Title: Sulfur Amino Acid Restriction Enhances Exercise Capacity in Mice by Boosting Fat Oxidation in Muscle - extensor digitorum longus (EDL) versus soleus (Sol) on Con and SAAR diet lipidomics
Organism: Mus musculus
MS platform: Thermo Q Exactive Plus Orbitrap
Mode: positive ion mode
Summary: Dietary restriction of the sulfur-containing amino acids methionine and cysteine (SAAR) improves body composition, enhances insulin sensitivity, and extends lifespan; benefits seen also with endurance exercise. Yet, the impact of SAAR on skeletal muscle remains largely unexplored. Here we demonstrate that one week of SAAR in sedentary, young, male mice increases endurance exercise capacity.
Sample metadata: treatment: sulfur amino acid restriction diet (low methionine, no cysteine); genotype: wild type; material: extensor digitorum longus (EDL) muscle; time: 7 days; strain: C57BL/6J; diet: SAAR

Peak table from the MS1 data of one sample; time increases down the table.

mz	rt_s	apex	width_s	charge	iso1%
441.335	650	3.0e5	17	-	-
433.292	650	3.0e5	11	-	-
495.344	650	3.0e5	12	-	-
413.302	650	2.8e5	15	-	-
483.366	650	2.7e5	8	-	-
707.605	650	2.7e5	17	1	65
439.319	650	2.7e5	21	-	-
423.308	650	2.7e5	8	-	-
421.292	652	9.0e5	8	-	-
393.297	652	7.0e5	10	-	-
468.228	652	6.7e5	11	1	38
844.546	652	6.7e5	12	1	58
399.323	652	6.6e5	15	-	-
739.575	652	5.8e5	18	1	49
407.313	652	5.5e5	14	-	-
545.454	652	4.4e5	29	-	-
321.239	652	3.9e5	12	-	-
385.307	652	3.8e5	14	-	-
447.323	652	3.4e5	12	-	-
479.349	652	3.2e5	15	-	-
266.172	652	3.1e5	14	-	-
515.443	652	3.1e5	15	-	-
490.210	652	3.0e5	6	-	-
471.214	652	2.8e5	14	-	-
776.580	652	2.8e5	18	-	-
406.310	653	1.1e6	14	-	-
816.575	653	7.2e5	31	1	63
405.333	653	7.2e5	12	-	-
836.541	653	6.5e5	17	1	46
475.412	653	5.8e5	11	-	-
365.266	653	5.4e5	15	-	-
339.268	653	3.4e5	100	-	-
365.248	653	3.2e5	10	-	-
531.438	653	3.2e5	12	-	-
371.315	653	3.1e5	11	-	-
491.446	653	2.7e5	38	-	-
822.564	654	2.2e6	18	1	52
814.559	654	2.0e6	39	1	49
315.231	654	1.7e6	12	1	25
443.220	654	1.1e6	10	1	27
613.365	654	8.3e5	11	1	39
522.488	654	4.8e5	15	-	-
379.281	654	4.6e5	14	-	-
533.884	654	4.6e5	10	-	-
593.942	654	4.3e5	27	-	-
593.906	654	4.0e5	7	-	-
842.530	654	3.6e5	10	-	-
794.155	654	3.4e5	10	-	-
435.308	654	3.1e5	10	-	-
407.276	654	3.0e5	10	-	-
360.293	654	2.9e5	14	-	-
397.163	656	9.2e5	10	-	-
969.570	656	7.4e5	8	1	60
273.257	656	6.4e5	14	-	-
305.247	656	6.2e5	42	-	-
798.564	656	4.8e5	19	1	48
580.433	656	4.5e5	13	1	37
329.283	656	3.9e5	85	-	-
449.279	656	3.0e5	8	-	-
964.614	657	2.2e6	10	1	62
820.548	657	1.5e6	29	1	47
640.536	657	1.2e6	13	1	34
526.483	657	1.1e6	17	1	32
457.286	657	1.0e6	11	1	30
772.548	657	7.6e5	43	-	-
402.321	657	4.2e5	11	-	-
423.419	658	1.4e6	13	1	30
966.629	658	1.4e6	11	1	55
440.446	658	5.6e5	13	-	-
980.609	658	5.3e5	26	1	57
333.315	658	3.8e5	81	-	-
544.391	658	3.5e5	8	-	-
379.356	660	5.0e5	91	-	-
528.498	660	4.3e5	18	1	33
457.367	660	4.1e5	74	-	-
421.403	660	2.9e5	38	-	-
761.677	660	2.9e5	24	-	-
773.551	661	4.0e5	45	-	-
608.561	663	3.1e5	80	-	-
506.493	663	2.7e5	13	-	-
407.388	664	1.4e6	13	1	27
810.491	664	9.0e5	11	1	48
329.247	664	5.8e5	11	-	-
452.446	664	5.0e5	15	1	27
424.414	664	3.9e5	14	-	-
616.448	665	1.4e6	10	1	37
602.433	665	1.3e6	10	1	41
628.448	665	9.1e5	10	1	35
331.299	665	7.7e5	71	1	29
552.535	665	4.8e5	35	-	-
646.460	665	4.7e5	10	1	43
630.465	665	4.6e5	11	1	44
551.326	665	4.2e5	10	-	-
421.440	665	3.9e5	14	1	34
592.566	665	3.6e5	34	1	42
596.509	667	1.2e6	11	1	32
430.352	667	5.0e5	11	-	-
598.540	667	2.8e5	27	-	-
386.326	667	2.8e5	14	-	-
433.403	667	2.7e5	31	-	-
477.430	667	2.7e5	25	-	-
386.379	668	9.4e5	15	1	22
343.299	668	7.9e5	99	1	29
319.299	668	5.3e5	39	1	25
474.430	668	5.2e5	64	1	32
341.283	668	4.7e5	69	1	25
468.383	668	4.4e5	10	1	34
376.318	668	3.6e5	10	-	-
638.571	668	2.7e5	85	-	-
336.326	670	1.4e6	14	1	23
537.879	670	1.0e6	24	1	15
796.512	670	9.4e5	25	1	46
597.936	670	6.8e5	25	1	20
505.461	670	6.3e5	31	1	31
841.578	670	4.9e5	29	1	30
424.378	670	4.0e5	10	-	-
476.446	670	4.0e5	54	-	-
391.356	670	3.1e5	53	-	-
864.574	670	3.0e5	38	1	56
437.446	671	4.0e5	8	-	-
522.524	671	2.7e5	29	-	-
534.524	673	4.4e5	13	1	38
402.336	673	3.7e5	11	-	-
644.443	674	6.4e5	32	1	49
447.264	674	6.3e5	11	1	35
778.501	674	3.8e5	27	-	-
670.459	675	6.9e5	31	1	44
508.509	675	4.0e5	13	1	40
796.548	675	4.0e5	20	1	49
552.483	677	1.0e6	11	1	30
409.403	677	7.0e5	17	1	30
484.472	677	3.5e5	13	-	-
426.430	677	3.4e5	17	-	-
382.307	678	8.3e5	11	-	-
658.459	678	6.5e5	35	1	45
467.445	678	6.3e5	13	1	31
566.550	678	4.7e5	20	1	40
536.540	680	1.9e6	11	1	34
510.524	680	1.4e6	10	1	37
459.417	680	1.1e6	13	1	34
524.540	680	9.1e5	11	1	42
482.493	680	8.1e5	13	1	35
461.446	680	7.8e5	8	1	34
489.427	680	7.3e5	13	1	29
405.383	680	5.2e5	11	1	40
719.644	680	4.4e5	8	1	62
884.543	680	2.7e5	14	1	62
594.582	681	1.3e6	15	1	44
580.566	681	1.2e6	17	1	42
606.582	681	6.2e5	17	1	39
603.546	681	2.9e5	13	-	-
524.503	682	1.8e6	15	1	40
298.310	682	1.5e6	11	1	21
822.528	682	4.7e5	24	1	57
507.477	684	1.7e6	15	1	34
608.597	684	5.5e5	15	1	42
514.462	684	4.2e5	42	1	36
453.466	684	3.2e5	13	-	-
664.623	684	2.7e5	32	1	44
326.341	685	4.1e5	10	-	-
372.325	685	3.4e5	11	-	-
368.294	685	3.2e5	11	-	-
408.325	687	1.5e6	13	1	39
444.368	687	5.7e5	15	-	-
980.609	687	4.4e5	10	1	67
994.588	687	3.6e5	8	1	55
798.587	688	2.1e6	8	1	49
492.404	688	1.6e6	13	1	37
508.457	688	8.5e5	13	1	30
429.240	688	5.2e5	13	1	32
495.430	688	4.9e5	13	1	49
481.415	688	3.9e5	13	-	-
336.311	688	3.2e5	10	-	-
261.148	688	2.8e5	13	-	-
450.357	689	9.3e5	13	1	30
400.341	689	3.1e5	11	-	-
357.299	689	2.9e5	14	-	-
582.545	691	6.4e5	28	1	44
950.635	691	5.9e5	15	1	66
783.574	691	5.6e5	8	1	56
416.373	691	4.6e5	13	-	-
470.420	692	1.4e6	11	1	32
393.296	692	9.9e5	10	1	26
259.190	692	4.5e5	10	-	-
748.548	692	4.2e5	18	1	53
769.514	692	2.8e5	7	-	-
378.230	694	8.5e5	10	-	-
780.517	694	7.6e5	23	1	44
444.404	694	4.1e5	11	-	-
458.420	694	2.9e5	13	-	-
312.326	695	2.0e6	23	1	19
374.326	696	4.2e5	10	-	-
760.692	696	2.8e5	44	1	53
808.548	698	6.2e5	17	1	58
360.168	698	3.2e5	11	-	-
464.430	699	6.1e5	13	1	22
320.175	699	5.0e5	10	-	-
437.291	699	2.7e5	8	-	-
368.185	702	1.4e6	10	1	24
818.590	702	9.2e5	34	1	59
